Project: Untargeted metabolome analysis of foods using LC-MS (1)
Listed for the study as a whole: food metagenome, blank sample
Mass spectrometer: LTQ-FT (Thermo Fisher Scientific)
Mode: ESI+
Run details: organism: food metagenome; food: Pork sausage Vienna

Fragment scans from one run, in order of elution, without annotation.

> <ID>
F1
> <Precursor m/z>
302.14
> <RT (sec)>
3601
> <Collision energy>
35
m/z,Height
284.1411,100
285.1862,5
END

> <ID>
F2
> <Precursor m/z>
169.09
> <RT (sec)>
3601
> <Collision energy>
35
m/z,Height
136.9993,100
END

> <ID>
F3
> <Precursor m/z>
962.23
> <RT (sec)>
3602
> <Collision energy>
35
m/z,Height
501.8963,6
561.4929,5
599.9020,6
726.8677,41
739.3676,6
740.4658,49
783.3978,47
796.0511,70
864.5195,7
915.2130,9
918.1551,14
920.5412,12
926.1981,9
927.1985,100
929.1063,13
943.8157,20
947.7714,7
END

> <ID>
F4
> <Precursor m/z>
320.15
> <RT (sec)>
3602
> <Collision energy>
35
m/z,Height
284.1164,8
292.0078,4
302.1236,100
END

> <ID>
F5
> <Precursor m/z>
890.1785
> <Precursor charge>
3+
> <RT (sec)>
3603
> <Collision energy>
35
m/z,Height
316.1445,5
665.5092,6
745.3480,4
924.4680,6
1055.3394,5
1113.3773,18
1168.3644,6
1177.1040,55
1177.8992,11
1918.3624,7
1923.2111,5
1927.7561,41
1956.6725,15
1970.3126,8
1971.0970,15
1979.2291,12
1983.4117,100
1986.1790,26
1990.5172,26
END

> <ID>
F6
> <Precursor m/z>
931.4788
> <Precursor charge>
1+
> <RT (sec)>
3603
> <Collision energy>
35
m/z,Height
436.2976,18
583.2870,33
605.2126,43
628.4401,12
643.1619,30
667.3104,46
707.0136,26
777.8826,49
798.2800,100
859.2994,12
871.3192,39
872.1588,17
887.3253,42
912.3049,35
913.2449,79
917.8042,11
923.3528,32
END

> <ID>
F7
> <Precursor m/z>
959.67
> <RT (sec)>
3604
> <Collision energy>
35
m/z,Height
315.3267,6
344.8134,6
474.2374,6
605.5815,5
737.4337,100
777.4083,4
781.4907,13
782.3388,5
783.4815,19
788.4312,5
842.3261,5
852.0475,13
875.7896,7
909.2037,7
923.2577,12
931.4133,4
941.6802,11
END

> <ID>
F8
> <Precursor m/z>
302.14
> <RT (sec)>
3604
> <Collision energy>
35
m/z,Height
284.1194,100
285.1633,5
END

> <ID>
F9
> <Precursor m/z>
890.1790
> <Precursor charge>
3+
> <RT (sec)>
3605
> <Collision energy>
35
m/z,Height
752.8257,7
801.0507,6
872.4675,6
942.5342,14
1120.7605,13
1177.1448,66
1177.9265,13
1178.5818,10
1239.0623,10
1339.5334,11
1856.0007,51
1864.1443,8
1896.4832,6
1901.0553,8
1908.7772,10
1915.1168,6
1918.5045,36
1930.2747,6
1934.7839,25
1940.0081,12
1941.4979,10
1950.2084,32
1952.8308,65
1953.5276,40
1956.8883,9
1962.1345,22
1967.8474,15
1976.0406,21
1977.8333,6
1982.0681,100
1985.6854,59
1988.2224,8
1990.9275,8
1991.6545,40
1994.0638,7
1998.5671,10
END

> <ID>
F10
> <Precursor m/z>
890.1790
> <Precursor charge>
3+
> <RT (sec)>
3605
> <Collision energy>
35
m/z,Height
1843.6161,19
1865.3512,5
1890.8712,5
1907.5398,44
1942.0944,9
1944.7860,5
1966.8817,7
1976.2506,15
1984.3688,62
1986.9484,54
1987.6842,100
1997.5238,7
END

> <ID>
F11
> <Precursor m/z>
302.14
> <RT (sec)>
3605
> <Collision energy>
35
m/z,Height
284.1069,100
285.1270,10
END

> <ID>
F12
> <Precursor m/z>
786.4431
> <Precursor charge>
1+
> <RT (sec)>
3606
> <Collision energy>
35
m/z,Height
282.3252,45
299.9010,5
426.2099,12
444.1592,9
444.7637,7
606.3751,5
624.6070,28
694.9542,5
750.3034,17
763.4114,5
767.8850,8
768.5358,100
END

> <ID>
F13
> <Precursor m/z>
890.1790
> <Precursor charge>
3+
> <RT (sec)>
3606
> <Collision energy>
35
m/z,Height
1056.5122,6
1113.3948,9
1177.3875,67
1178.2406,6
1903.4240,5
1913.0826,11
1955.5862,33
1971.3226,6
1983.8269,47
1990.2950,25
1992.3861,7
1995.0326,100
END

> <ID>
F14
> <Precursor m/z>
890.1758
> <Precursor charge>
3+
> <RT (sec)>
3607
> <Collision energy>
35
m/z,Height
993.4738,6
1112.7324,8
1113.3573,4
1120.8826,11
1159.4060,6
1168.6741,9
1177.3691,77
1202.4878,4
1269.3832,5
1339.4259,5
1653.7711,4
1777.7332,4
1876.0909,10
1892.3629,13
1925.7284,10
1930.1688,6
1933.3339,43
1941.3314,40
1943.1959,11
1953.3083,5
1954.8409,5
1956.2850,8
1957.1458,17
1972.3035,4
1979.5746,8
1981.5496,5
1987.6737,22
1993.5887,100
1996.9109,19
1999.3688,11
END

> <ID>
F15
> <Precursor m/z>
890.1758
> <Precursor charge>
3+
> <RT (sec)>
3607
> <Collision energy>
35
m/z,Height
948.7141,7
956.8432,11
1000.2593,5
1105.4783,10
1177.2733,9
1829.9186,4
1870.3898,5
1892.0261,5
1892.8030,11
1894.2776,19
1907.0455,7
1916.1073,10
1935.5872,6
1936.7355,4
1940.0594,4
1958.1705,11
1959.1676,14
1962.5310,59
1967.8124,5
1969.0883,71
1973.8007,5
1976.0164,6
1979.8585,5
1982.7286,4
1987.8977,6
1989.5814,17
1992.8705,100
1996.8767,6
END

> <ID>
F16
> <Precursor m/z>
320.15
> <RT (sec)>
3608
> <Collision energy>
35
m/z,Height
284.0756,16
285.0828,4
302.0693,100
END

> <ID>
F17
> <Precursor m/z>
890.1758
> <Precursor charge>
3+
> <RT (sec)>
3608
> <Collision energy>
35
m/z,Height
665.6557,6
1056.5879,4
1112.7694,4
1113.5583,14
1120.5504,6
1168.6951,11
1177.3685,100
1178.2633,9
1894.4255,20
1929.5487,8
1935.4113,21
1964.6273,7
1976.5565,7
1979.8641,24
END

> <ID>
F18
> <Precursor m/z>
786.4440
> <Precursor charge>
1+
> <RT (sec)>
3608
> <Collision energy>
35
m/z,Height
300.1735,11
439.1992,5
444.5135,16
462.2436,18
552.5829,4
570.4221,15
588.5966,11
606.3329,34
624.3448,27
732.1785,5
739.6599,8
745.8893,18
750.4511,9
767.9461,20
768.5502,100
769.5029,5
END

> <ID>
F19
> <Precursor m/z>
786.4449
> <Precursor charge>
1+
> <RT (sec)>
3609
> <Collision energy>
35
m/z,Height
264.2566,10
347.0502,4
348.2195,9
353.0742,5
381.3131,11
462.3361,11
476.2851,7
556.7484,10
586.3865,7
606.2618,26
624.5005,21
738.7481,5
750.3351,15
768.3310,100
END

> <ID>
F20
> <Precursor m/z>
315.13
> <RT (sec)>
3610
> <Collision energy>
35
m/z,Height
287.1373,63
297.1405,100
END

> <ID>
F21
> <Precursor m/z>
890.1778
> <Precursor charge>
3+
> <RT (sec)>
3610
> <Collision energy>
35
m/z,Height
440.5109,9
599.3151,7
613.5902,10
665.3355,9
731.6900,7
816.5835,11
843.5706,18
857.8568,30
933.9576,17
1055.7405,8
1177.3070,63
1254.9832,8
1339.7183,18
1825.3025,7
1864.4388,19
1889.0695,77
1897.2009,67
1912.0442,76
1920.2584,11
1941.8221,18
1944.4675,12
1950.6692,6
1952.2570,21
1955.3221,24
1957.9135,38
1962.5819,9
1963.8900,9
1964.8546,65
1974.7015,84
1983.8207,92
1988.0603,7
1989.4620,57
1993.4099,39
1996.9794,16
1999.3116,7
1999.9348,100
END

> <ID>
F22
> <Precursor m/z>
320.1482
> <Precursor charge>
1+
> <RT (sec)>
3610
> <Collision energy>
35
m/z,Height
302.0682,100
303.1181,5
END

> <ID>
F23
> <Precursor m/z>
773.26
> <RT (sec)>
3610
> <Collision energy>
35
m/z,Height
381.3011,8
399.2714,6
441.2748,30
459.2524,100
745.2955,5
755.2256,28
757.2092,7
763.6146,5
END

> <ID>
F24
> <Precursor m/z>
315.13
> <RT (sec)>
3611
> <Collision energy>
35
m/z,Height
287.2027,49
297.1005,100
END

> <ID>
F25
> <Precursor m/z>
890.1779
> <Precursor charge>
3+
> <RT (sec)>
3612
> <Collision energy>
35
m/z,Height
315.9464,5
542.2411,6
740.3174,4
847.4594,7
871.9760,8
950.5347,5
985.5762,5
1056.7874,11
1064.9932,8
1113.8540,10
1121.0879,8
1168.5271,9
1177.4111,100
1178.4413,9
1261.1466,4
1802.0724,5
1821.4969,9
1839.3595,16
1846.3143,6
1854.1200,8
1864.5907,29
1891.4674,4
1913.6012,6
1918.7616,47
1941.7709,16
1942.9680,14
1944.5587,9
1953.3551,16
1958.2341,27
1960.3513,45
1969.6730,6
1972.4618,6
1984.4376,16
1987.6744,95
1993.3929,8
1998.5382,4
END

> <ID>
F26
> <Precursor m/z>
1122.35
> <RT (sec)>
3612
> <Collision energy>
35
m/z,Height
389.9524,97
645.9612,74
991.0422,100
END

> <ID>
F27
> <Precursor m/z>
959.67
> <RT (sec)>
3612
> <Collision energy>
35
m/z,Height
508.4415,47
555.5086,52
581.6071,16
582.8500,22
639.3400,37
719.7111,42
737.2889,63
770.4266,100
771.6462,26
781.2359,80
781.8401,24
783.4595,26
809.1830,60
815.5392,14
861.3160,70
931.6855,20
941.6812,89
END

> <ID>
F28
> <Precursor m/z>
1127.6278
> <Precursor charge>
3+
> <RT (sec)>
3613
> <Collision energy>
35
m/z,Height
1811.2894,9
1888.7880,6
1904.0784,5
1924.2678,8
1925.5475,9
1926.8121,5
1928.0619,9
1931.4564,9
1946.2467,68
1946.9178,8
1947.6740,10
1954.4186,18
1955.8337,7
1958.0775,16
1960.2004,12
1961.2408,7
1968.4635,30
1970.3292,100
1972.8519,9
1986.9266,15
1989.6600,12
1992.3207,8
1996.4113,7
1997.1530,6
1998.5123,84
END

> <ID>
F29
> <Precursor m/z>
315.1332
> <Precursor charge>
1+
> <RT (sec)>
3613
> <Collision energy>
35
m/z,Height
287.2356,53
297.1199,100
END

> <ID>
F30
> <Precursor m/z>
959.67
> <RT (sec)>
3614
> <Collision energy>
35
m/z,Height
607.9371,46
711.5652,39
737.9254,58
781.7758,37
784.3386,58
805.3221,68
876.8077,17
941.1741,100
END
